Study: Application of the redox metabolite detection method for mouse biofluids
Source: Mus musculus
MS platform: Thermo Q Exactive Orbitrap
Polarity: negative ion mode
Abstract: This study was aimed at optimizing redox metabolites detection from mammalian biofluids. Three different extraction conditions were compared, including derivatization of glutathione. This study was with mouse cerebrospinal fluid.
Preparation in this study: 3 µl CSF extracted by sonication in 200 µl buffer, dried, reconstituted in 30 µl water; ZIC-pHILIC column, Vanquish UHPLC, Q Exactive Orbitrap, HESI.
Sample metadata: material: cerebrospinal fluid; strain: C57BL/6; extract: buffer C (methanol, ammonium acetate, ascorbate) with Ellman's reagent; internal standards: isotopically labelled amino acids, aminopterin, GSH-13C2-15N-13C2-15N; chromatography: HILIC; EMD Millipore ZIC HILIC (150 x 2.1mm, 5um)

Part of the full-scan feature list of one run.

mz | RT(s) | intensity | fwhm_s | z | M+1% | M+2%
619.058 | 613 | 8.0e4 | 10 | - | - | -
367.000 | 613 | 7.9e4 | 11 | - | - | -
425.028 | 613 | 7.2e4 | 9 | - | - | -
313.012 | 613 | 7.1e4 | 9 | - | - | -
460.912 | 613 | 7.0e4 | 9 | - | - | -
347.052 | 613 | 6.4e4 | 5 | - | - | -
129.030 | 615 | 1.1e6 | 7 | - | - | -
405.041 | 615 | 4.7e5 | 17 | 1 | 24 | 54
198.005 | 615 | 4.5e5 | 17 | - | - | -
209.051 | 615 | 3.3e5 | 7 | - | - | -
87.015 | 615 | 3.2e5 | 11 | - | - | -
175.040 | 615 | 2.8e5 | 11 | - | - | -
171.144 | 615 | 2.4e5 | 9 | - | - | -
409.033 | 615 | 1.9e5 | 9 | - | - | -
409.091 | 615 | 1.7e5 | 11 | - | - | -
391.023 | 615 | 1.4e5 | 13 | - | - | -
154.010 | 615 | 1.3e5 | 9 | - | - | -
165.055 | 615 | 1.3e5 | 9 | - | - | -
391.078 | 615 | 1.2e5 | 9 | - | - | -
401.048 | 615 | 1.1e5 | 10 | - | - | -
383.037 | 615 | 9.9e4 | 4 | - | - | -
154.019 | 615 | 9.7e4 | 11 | - | - | -
190.041 | 615 | 8.2e4 | 9 | - | - | -
277.025 | 615 | 7.7e4 | 9 | - | - | -
279.240 | 615 | 6.9e4 | 11 | - | - | -
143.076 | 615 | 6.4e4 | 11 | - | - | -
205.005 | 615 | 6.0e4 | 9 | - | - | -
135.049 | 615 | 5.8e4 | 11 | - | - | -
408.061 | 618 | 7.6e5 | 7 | - | - | -
390.050 | 618 | 5.9e5 | 7 | - | - | -
207.021 | 618 | 3.6e5 | 9 | - | - | -
75.010 | 618 | 3.2e5 | 13 | - | - | -
392.051 | 618 | 3.0e5 | 8 | - | - | -
384.064 | 618 | 2.0e5 | 5 | - | - | -
381.995 | 618 | 1.1e5 | 5 | - | - | -
424.058 | 618 | 1.1e5 | 7 | - | - | -
171.108 | 618 | 1.1e5 | 9 | - | - | -
335.029 | 618 | 7.6e4 | 5 | - | - | -
301.028 | 618 | 7.3e4 | 5 | - | - | -
317.060 | 618 | 5.5e4 | 5 | - | - | -
385.075 | 619 | 4.7e5 | 4 | - | - | -
394.957 | 619 | 2.6e5 | 3 | - | - | -
393.062 | 619 | 1.8e5 | 3 | - | - | -
587.010 | 619 | 1.6e5 | 9 | - | - | -
374.052 | 619 | 1.4e5 | 11 | - | - | -
261.001 | 619 | 1.2e5 | 4 | - | - | -
308.991 | 619 | 1.1e5 | 4 | - | - | -
325.196 | 619 | 8.2e4 | 5 | - | - | -
390.996 | 619 | 7.0e4 | 9 | - | - | -
321.995 | 619 | 6.7e4 | 3 | - | - | -
93.035 | 620 | 1.6e5 | 206 | - | - | -
73.030 | 620 | 1.4e5 | 57 | - | - | -
391.034 | 622 | 9.2e5 | 9 | - | - | -
375.038 | 622 | 8.1e5 | 5 | 1 | 17 | -
255.233 | 622 | 6.2e5 | 339 | - | - | -
383.048 | 622 | 6.2e5 | 7 | 1 | 12 | -
401.058 | 622 | 5.8e5 | 4 | 1 | 13 | -
427.054 | 622 | 4.6e5 | 9 | - | - | -
393.049 | 622 | 3.7e5 | 8 | 1 | 18 | -
408.047 | 622 | 3.1e5 | 4 | - | - | -
423.040 | 622 | 2.8e5 | 7 | 1 | 18 | -
405.029 | 622 | 2.7e5 | 11 | - | - | -
368.009 | 622 | 2.6e5 | 9 | 1 | 25 | -
359.043 | 622 | 2.5e5 | 5 | - | - | -
343.029 | 622 | 2.5e5 | 9 | 1 | 22 | -
281.028 | 622 | 2.4e5 | 7 | - | - | -
419.069 | 622 | 2.1e5 | 7 | - | - | -
245.972 | 622 | 2.0e5 | 5 | 1 | 27 | -
229.987 | 622 | 1.5e5 | 7 | - | - | -
394.987 | 622 | 1.5e5 | 5 | - | - | -
441.050 | 622 | 1.5e5 | 5 | - | - | -
426.058 | 622 | 1.1e5 | 9 | - | - | -
425.003 | 622 | 1.0e5 | 3 | - | - | -
304.989 | 622 | 9.1e4 | 8 | - | - | -
358.047 | 622 | 7.3e4 | 5 | - | - | -
426.954 | 623 | 3.6e5 | 15 | 1 | 18 | -
91.023 | 624 | 9.9e5 | 35 | - | - | -
385.063 | 624 | 6.9e5 | 8 | 1 | 16 | -
570.998 | 624 | 4.2e5 | 5 | 1 | 25 | -
260.993 | 624 | 2.4e5 | 9 | - | - | -
80.965 | 624 | 2.0e5 | 9 | - | - | -
374.042 | 624 | 2.0e5 | 7 | - | - | -
276.987 | 624 | 1.8e5 | 5 | - | - | -
351.058 | 624 | 1.7e5 | 5 | - | - | -
294.994 | 624 | 1.4e5 | 9 | - | - | -
321.985 | 624 | 1.3e5 | 5 | - | - | -
362.994 | 624 | 1.3e5 | 6 | 1 | 20 | -
350.976 | 624 | 1.2e5 | 5 | 1 | 29 | -
251.017 | 624 | 1.1e5 | 7 | - | - | -
213.002 | 624 | 1.1e5 | 9 | - | - | -
130.999 | 624 | 1.1e5 | 15 | - | - | -
275.013 | 624 | 1.1e5 | 7 | - | - | -
361.039 | 624 | 1.1e5 | 10 | 1 | 31 | 37
332.063 | 624 | 9.0e4 | 5 | - | - | -
103.004 | 624 | 8.8e4 | 15 | - | - | -
277.996 | 624 | 7.7e4 | 5 | - | - | -
365.993 | 624 | 7.4e4 | 5 | - | - | -
410.960 | 624 | 7.3e4 | 7 | - | - | -
377.018 | 624 | 6.9e4 | 10 | - | - | -
389.035 | 624 | 6.7e4 | 7 | - | - | -
200.020 | 624 | 6.5e4 | 11 | - | - | -
182.964 | 624 | 6.2e4 | 160 | - | - | -
116.035 | 624 | 6.0e4 | 72 | - | - | -
471.026 | 624 | 6.0e4 | 5 | - | - | -
269.249 | 624 | 5.9e4 | 143 | - | - | -
174.017 | 624 | 5.9e4 | 28 | - | - | -
592.980 | 624 | 5.8e4 | 4 | - | - | -
146.018 | 624 | 5.8e4 | 11 | - | - | -
637.051 | 624 | 5.6e4 | 7 | - | - | -
299.039 | 624 | 5.4e4 | 9 | - | - | -
426.938 | 625 | 8.1e5 | 7 | 1 | 18 | 14
247.031 | 625 | 8.3e4 | 10 | - | - | -
152.981 | 626 | 3.4e5 | 11 | - | - | -
390.983 | 626 | 8.5e4 | 10 | - | - | -
127.999 | 626 | 6.5e4 | 15 | - | - | -
177.004 | 626 | 6.1e4 | 13 | - | - | -
305.052 | 626 | 5.7e4 | 8 | - | - | -
192.973 | 629 | 8.8e4 | 15 | - | - | -
213.982 | 629 | 7.5e4 | 13 | - | - | -
135.971 | 631 | 6.4e5 | 20 | - | - | -
105.019 | 631 | 6.1e5 | 41 | - | - | -
143.108 | 631 | 5.9e5 | 37 | - | - | -
165.019 | 631 | 2.5e5 | 548 | - | - | -
95.980 | 631 | 1.8e5 | 300 | - | - | -
100.041 | 631 | 1.7e5 | 70 | - | - | -
427.054 | 631 | 1.3e5 | 4 | - | - | -
393.050 | 631 | 1.3e5 | 4 | - | - | -
374.043 | 631 | 1.1e5 | 4 | - | - | -
380.048 | 631 | 1.1e5 | 10 | - | - | -
185.155 | 631 | 6.5e4 | 20 | - | - | -
376.043 | 631 | 5.9e4 | 6 | - | - | -
197.977 | 633 | 7.5e4 | 13 | - | - | -
168.013 | 633 | 6.6e4 | 197 | - | - | -
226.018 | 633 | 6.6e4 | 33 | - | - | -
115.004 | 635 | 8.9e5 | 28 | - | - | -
351.057 | 635 | 3.1e5 | 4 | 1 | 14 | -
359.043 | 635 | 2.8e5 | 6 | 1 | 12 | -
175.033 | 635 | 1.8e5 | 11 | - | - | -
175.016 | 635 | 1.5e5 | 7 | - | - | -
373.039 | 635 | 1.3e5 | 6 | - | - | -
107.991 | 635 | 7.0e4 | 13 | - | - | -
184.961 | 635 | 5.9e4 | 20 | - | - | -
570.998 | 636 | 7.0e5 | 5 | 1 | 22 | 5
275.013 | 636 | 1.7e5 | 10 | - | - | -
362.994 | 636 | 1.4e5 | 11 | - | - | -
260.993 | 637 | 1.0e6 | 5 | 1 | 10 | 11
229.987 | 637 | 7.8e5 | 4 | - | - | -
276.987 | 637 | 6.8e5 | 4 | - | - | -
321.985 | 637 | 6.6e5 | 4 | - | - | -
350.976 | 637 | 5.8e5 | 4 | 1 | 12 | -
110.991 | 637 | 5.6e5 | 9 | - | - | -
138.020 | 637 | 5.2e5 | 41 | - | - | -
182.010 | 637 | 4.4e5 | 24 | - | - | -
155.993 | 637 | 4.4e5 | 13 | - | - | -
364.991 | 637 | 4.1e5 | 5 | 1 | 26 | -
277.996 | 637 | 4.0e5 | 4 | 1 | 31 | -
115.076 | 637 | 4.0e5 | 103 | - | - | -
99.009 | 637 | 2.9e5 | 107 | - | - | -
416.947 | 637 | 2.6e5 | 5 | - | - | -
98.743 | 637 | 2.6e5 | 11 | - | - | -
122.991 | 637 | 2.5e5 | 28 | - | - | -
812.923 | 637 | 2.3e5 | 9 | - | - | -
127.004 | 637 | 2.2e5 | 48 | - | - | -
303.975 | 637 | 2.1e5 | 4 | - | - | -
87.885 | 637 | 2.1e5 | 7 | - | - | -
275.979 | 637 | 2.0e5 | 4 | - | - | -
273.976 | 637 | 1.8e5 | 4 | - | - | -
398.957 | 637 | 1.8e5 | 5 | - | - | -
113.024 | 637 | 1.8e5 | 26 | - | - | -
151.040 | 637 | 1.8e5 | 543 | - | - | -
151.981 | 637 | 1.7e5 | 9 | - | - | -
410.960 | 637 | 1.5e5 | 4 | - | - | -
87.883 | 637 | 1.4e5 | 7 | - | - | -
261.981 | 637 | 1.4e5 | 4 | - | - | -
586.993 | 637 | 1.4e5 | 5 | - | - | -
365.975 | 637 | 1.3e5 | 5 | - | - | -
185.969 | 637 | 1.2e5 | 13 | - | - | -
301.011 | 637 | 1.1e5 | 7 | - | - | -
278.983 | 637 | 9.9e4 | 10 | - | - | -
361.023 | 637 | 9.3e4 | 7 | - | - | -
198.955 | 637 | 8.5e4 | 26 | - | - | -
122.968 | 637 | 8.3e4 | 22 | - | - | -
592.980 | 637 | 8.1e4 | 4 | - | - | -
279.233 | 637 | 7.8e4 | 49 | - | - | -
381.970 | 637 | 7.8e4 | 11 | - | - | -
197.995 | 637 | 7.7e4 | 22 | - | - | -
171.988 | 637 | 7.2e4 | 7 | - | - | -
253.002 | 637 | 7.1e4 | 7 | - | - | -
531.943 | 637 | 7.1e4 | 7 | - | - | -
188.940 | 637 | 7.1e4 | 15 | - | - | -
222.915 | 637 | 6.9e4 | 19 | - | - | -
231.989 | 637 | 5.5e4 | 6 | - | - | -
343.968 | 637 | 5.4e4 | 5 | - | - | -
133.014 | 639 | 5.7e5 | 17 | - | - | -
140.978 | 639 | 5.6e4 | 26 | - | - | -
213.982 | 642 | 7.7e4 | 11 | - | - | -
570.998 | 644 | 5.2e5 | 6 | 1 | 18 | 6
229.987 | 644 | 3.0e5 | 6 | - | - | -
177.092 | 644 | 2.2e5 | 614 | 1 | 13 | -
375.038 | 644 | 1.4e5 | 7 | - | - | -
351.058 | 644 | 1.4e5 | 5 | - | - | -
253.217 | 644 | 1.3e5 | 152 | - | - | -
277.996 | 644 | 1.2e5 | 4 | - | - | -
175.033 | 644 | 1.2e5 | 11 | - | - | -
256.236 | 644 | 1.1e5 | 189 | - | - | -
275.013 | 644 | 1.0e5 | 6 | - | - | -
275.980 | 644 | 8.8e4 | 4 | - | - | -
303.975 | 644 | 8.6e4 | 4 | - | - | -
166.054 | 644 | 8.6e4 | 39 | - | - | -
349.041 | 644 | 8.3e4 | 14 | - | - | -
78.959 | 644 | 7.5e4 | 46 | - | - | -
282.252 | 644 | 7.1e4 | 62 | - | - | -
261.980 | 644 | 6.9e4 | 7 | - | - | -
358.047 | 644 | 5.9e4 | 6 | - | - | -
426.937 | 645 | 8.6e5 | 6 | 1 | 15 | 12
260.993 | 645 | 5.7e5 | 4 | 1 | 9 | 7
276.987 | 645 | 3.5e5 | 4 | - | - | -
321.985 | 645 | 2.4e5 | 6 | - | - | -
350.975 | 645 | 2.1e5 | 6 | - | - | -
416.947 | 645 | 1.8e5 | 4 | - | - | -
359.043 | 645 | 1.1e5 | 7 | 1 | 18 | -
365.975 | 645 | 9.7e4 | 5 | - | - | -
381.970 | 645 | 8.9e4 | 7 | - | - | -
410.960 | 645 | 8.1e4 | 5 | - | - | -
398.956 | 645 | 7.8e4 | 4 | - | - | -
362.994 | 645 | 7.1e4 | 7 | - | - | -
335.017 | 645 | 6.6e4 | 13 | - | - | -
365.993 | 645 | 6.2e4 | 7 | - | - | -
135.971 | 646 | 7.1e5 | 13 | - | - | -
96.970 | 646 | 4.8e5 | 48 | - | - | -
261.949 | 646 | 3.8e5 | 15 | - | - | -
568.983 | 646 | 2.8e5 | 5 | - | - | -
286.919 | 646 | 2.1e5 | 126 | 1 | 3 | -
383.047 | 646 | 1.8e5 | 14 | - | - | -
288.976 | 646 | 1.5e5 | 22 | 2 | 23 | -
311.169 | 646 | 1.5e5 | 230 | - | - | -
87.045 | 646 | 1.4e5 | 631 | - | - | -
197.996 | 646 | 9.4e4 | 15 | - | - | -
348.956 | 646 | 7.3e4 | 23 | - | - | -
297.883 | 646 | 6.2e4 | 28 | - | - | -
365.037 | 648 | 4.7e5 | 15 | 1 | 15 | -
549.969 | 648 | 5.5e4 | 22 | 1 | 13 | -
116.983 | 650 | 6.1e4 | 17 | - | - | -
138.986 | 653 | 9.9e5 | 9 | - | - | -
260.993 | 653 | 9.7e5 | 4 | 1 | 15 | 7
423.023 | 653 | 9.0e5 | 7 | 1 | 14 | 2
155.000 | 653 | 6.9e5 | 15 | - | - | -
391.033 | 653 | 6.8e5 | 6 | 1 | 12 | -
229.987 | 653 | 6.6e5 | 4 | - | - | -
179.056 | 653 | 6.5e5 | 20 | - | - | -
276.987 | 653 | 5.5e5 | 4 | - | - | -
321.985 | 653 | 5.4e5 | 4 | 1 | 15 | -
110.991 | 653 | 4.3e5 | 13 | - | - | -
350.976 | 653 | 4.2e5 | 4 | - | - | -
364.991 | 653 | 3.5e5 | 4 | 1 | 32 | -
602.988 | 653 | 2.9e5 | 6 | 1 | 21 | -
277.996 | 653 | 2.9e5 | 4 | - | - | -
407.028 | 653 | 2.8e5 | 8 | 1 | 12 | -
416.947 | 653 | 2.5e5 | 4 | 1 | 16 | -
422.026 | 653 | 2.5e5 | 7 | - | - | -
812.924 | 653 | 2.5e5 | 7 | - | - | -
98.743 | 653 | 2.2e5 | 9 | - | - | -
303.975 | 653 | 1.6e5 | 5 | - | - | -
261.980 | 653 | 1.5e5 | 5 | - | - | -
390.038 | 653 | 1.5e5 | 7 | - | - | -
398.957 | 653 | 1.5e5 | 4 | - | - | -
275.013 | 653 | 1.5e5 | 4 | - | - | -
273.976 | 653 | 1.5e5 | 5 | - | - | -
275.979 | 653 | 1.4e5 | 6 | - | - | -
151.981 | 653 | 1.4e5 | 9 | - | - | -
365.975 | 653 | 1.3e5 | 4 | - | - | -
428.933 | 653 | 1.1e5 | 4 | - | - | -
480.983 | 653 | 9.4e4 | 14 | - | - | -
379.966 | 653 | 9.2e4 | 21 | 1 | 21 | -
586.994 | 653 | 9.0e4 | 6 | - | - | -
310.989 | 653 | 8.9e4 | 13 | - | - | -
288.918 | 653 | 8.6e4 | 17 | - | - | -
301.011 | 653 | 8.3e4 | 5 | - | - | -
145.051 | 653 | 8.2e4 | 186 | - | - | -
624.972 | 653 | 7.3e4 | 5 | - | - | -
161.046 | 653 | 6.8e4 | 26 | - | - | -
201.021 | 653 | 6.3e4 | 13 | - | - | -
289.983 | 653 | 6.2e4 | 18 | - | - | -
472.942 | 653 | 5.8e4 | 9 | - | - | -
425.039 | 653 | 5.5e4 | 9 | - | - | -
332.063 | 655 | 4.2e5 | 21 | - | - | -
89.024 | 655 | 4.1e5 | 35 | - | - | -
157.012 | 655 | 2.2e5 | 28 | - | - | -
227.202 | 655 | 2.1e5 | 312 | - | - | -
437.019 | 655 | 1.8e5 | 12 | - | - | -
459.002 | 655 | 1.6e5 | 10 | 1 | 14 | -
241.217 | 655 | 1.2e5 | 38 | - | - | -
131.035 | 655 | 8.3e4 | 114 | - | - | -
261.150 | 655 | 7.8e4 | 156 | - | - | -
112.988 | 655 | 7.0e4 | 24 | - | - | -
91.022 | 657 | 8.3e5 | 13 | - | - | -
228.997 | 657 | 4.0e5 | 26 | 1 | 10 | -
76.970 | 657 | 2.7e5 | 131 | - | - | -
110.025 | 657 | 2.6e5 | 203 | - | - | -
281.249 | 657 | 2.6e5 | 288 | - | - | -
261.966 | 657 | 2.1e5 | 15 | 1 | 18 | -
368.009 | 658 | 7.1e5 | 15 | 1 | 16 | 5
546.987 | 658 | 3.0e5 | 25 | 1 | 28 | -
372.004 | 658 | 2.5e5 | 18 | 1 | 17 | -
426.938 | 659 | 1.1e6 | 4 | 1 | 20 | 14
260.993 | 659 | 6.0e5 | 4 | - | - | -
570.999 | 659 | 4.9e5 | 4 | 1 | 26 | 9
229.987 | 659 | 4.1e5 | 4 | - | - | -
276.988 | 659 | 3.9e5 | 4 | - | - | -
350.976 | 659 | 3.4e5 | 4 | - | - | -
321.986 | 659 | 2.5e5 | 4 | - | - | -
275.013 | 659 | 1.8e5 | 4 | - | - | -
362.994 | 659 | 1.6e5 | 4 | - | - | -
767.981 | 659 | 1.5e5 | 13 | - | - | -
359.044 | 659 | 1.4e5 | 5 | - | - | -
365.994 | 659 | 1.4e5 | 4 | - | - | -
278.999 | 659 | 1.3e5 | 4 | - | - | -
398.957 | 659 | 1.3e5 | 4 | - | - | -
277.996 | 659 | 1.3e5 | 3 | - | - | -
275.979 | 659 | 1.2e5 | 4 | - | - | -
154.015 | 659 | 1.2e5 | 55 | - | - | -
410.960 | 659 | 1.1e5 | 11 | - | - | -
142.999 | 659 | 1.1e5 | 37 | - | - | -
392.036 | 659 | 9.9e4 | 4 | - | - | -
303.975 | 659 | 9.8e4 | 4 | - | - | -
375.038 | 659 | 9.7e4 | 4 | - | - | -
295.886 | 659 | 9.7e4 | 12 | - | - | -
158.127 | 659 | 7.5e4 | 428 | - | - | -
228.984 | 659 | 7.3e4 | 22 | - | - | -
333.066 | 659 | 6.8e4 | 17 | - | - | -
197.007 | 659 | 6.3e4 | 9 | - | - | -
531.944 | 659 | 5.8e4 | 5 | - | - | -
409.044 | 659 | 5.7e4 | 10 | - | - | -
134.047 | 659 | 5.6e4 | 20 | - | - | -
273.976 | 659 | 5.4e4 | 4 | - | - | -
96.977 | 663 | 1.0e5 | 39 | - | - | -
74.991 | 663 | 8.2e4 | 118 | - | - | -
351.057 | 668 | 1.1e5 | 4 | - | - | -
517.997 | 668 | 8.5e4 | 27 | 1 | 26 | -
381.982 | 669 | 2.3e5 | 13 | - | - | -
790.942 | 672 | 3.9e5 | 7 | - | - | -
265.148 | 672 | 1.2e5 | 50 | - | - | -
197.977 | 672 | 1.1e5 | 22 | - | - | -
257.981 | 673 | 8.1e5 | 4 | 1 | 11 | 27
426.937 | 673 | 5.5e5 | 4 | 1 | 17 | 13
570.998 | 673 | 3.9e5 | 4 | 1 | 21 | -
260.993 | 673 | 2.1e5 | 4 | 1 | 12 | -
359.043 | 673 | 1.5e5 | 6 | - | - | -
276.987 | 673 | 1.2e5 | 4 | - | - | -
416.947 | 673 | 9.1e4 | 4 | - | - | -
321.985 | 673 | 8.7e4 | 4 | - | - | -
350.976 | 673 | 8.5e4 | 4 | 1 | 17 | -
362.994 | 673 | 6.9e4 | 4 | - | - | -
275.013 | 673 | 6.6e4 | 4 | - | - | -
278.999 | 673 | 6.5e4 | 5 | - | - | -
375.038 | 673 | 6.2e4 | 4 | - | - | -
91.022 | 674 | 8.8e5 | 22 | - | - | -
87.009 | 674 | 2.4e5 | 61 | - | - | -
351.057 | 674 | 1.6e5 | 5 | - | - | -
101.061 | 674 | 1.6e5 | 542 | - | - | -
229.986 | 674 | 9.1e4 | 7 | - | - | -
121.030 | 677 | 3.1e5 | 94 | - | - | -
135.971 | 679 | 6.5e5 | 13 | 1 | 3 | -
118.999 | 679 | 4.6e5 | 15 | - | - | -
351.057 | 679 | 2.2e5 | 4 | - | - | -
307.989 | 680 | 1.7e5 | 5 | - | - | -
257.981 | 681 | 5.7e5 | 5 | 1 | 9 | -
394.992 | 681 | 1.1e5 | 7 | - | - | -
791.946 | 681 | 1.0e5 | 9 | - | - | -
416.948 | 681 | 9.8e4 | 5 | - | - | -
276.987 | 681 | 7.0e4 | 7 | - | - | -
149.009 | 681 | 6.1e4 | 28 | - | - | -
229.987 | 681 | 5.8e4 | 5 | - | - | -
197.974 | 681 | 5.5e4 | 13 | - | - | -
228.932 | 683 | 7.2e4 | 26 | - | - | -
180.958 | 683 | 6.7e4 | 33 | - | - | -
142.981 | 685 | 1.0e5 | 24 | - | - | -
197.979 | 685 | 9.6e4 | 9 | - | - | -
222.915 | 685 | 9.1e4 | 35 | - | - | -
197.978 | 688 | 1.2e5 | 42 | - | - | -
162.960 | 688 | 7.7e4 | 33 | - | - | -
88.988 | 692 | 8.7e5 | 7 | - | - | -
135.971 | 692 | 7.0e5 | 15 | - | - | -
90.972 | 692 | 2.7e5 | 162 | - | - | -
203.056 | 692 | 2.5e5 | 13 | 1 | 9 | -
185.987 | 692 | 7.4e4 | 22 | - | - | -
570.998 | 693 | 1.4e5 | 7 | 1 | 21 | -
308.981 | 693 | 1.1e5 | 7 | 1 | 16 | -
260.993 | 693 | 1.0e5 | 7 | 1 | 13 | -
380.048 | 693 | 7.5e4 | 25 | - | - | -
257.982 | 694 | 6.0e5 | 7 | 1 | 12 | 24
364.991 | 694 | 4.8e5 | 4 | 1 | 21 | -
332.063 | 694 | 4.1e5 | 4 | 1 | 14 | -
426.938 | 694 | 3.6e5 | 5 | 1 | 17 | 13
351.057 | 694 | 1.8e5 | 3 | - | - | -
175.033 | 694 | 1.2e5 | 20 | - | - | -
359.043 | 694 | 1.2e5 | 4 | - | - | -
175.031 | 694 | 8.8e4 | 20 | - | - | -
365.976 | 694 | 7.7e4 | 6 | - | - | -
229.986 | 694 | 7.0e4 | 5 | - | - | -
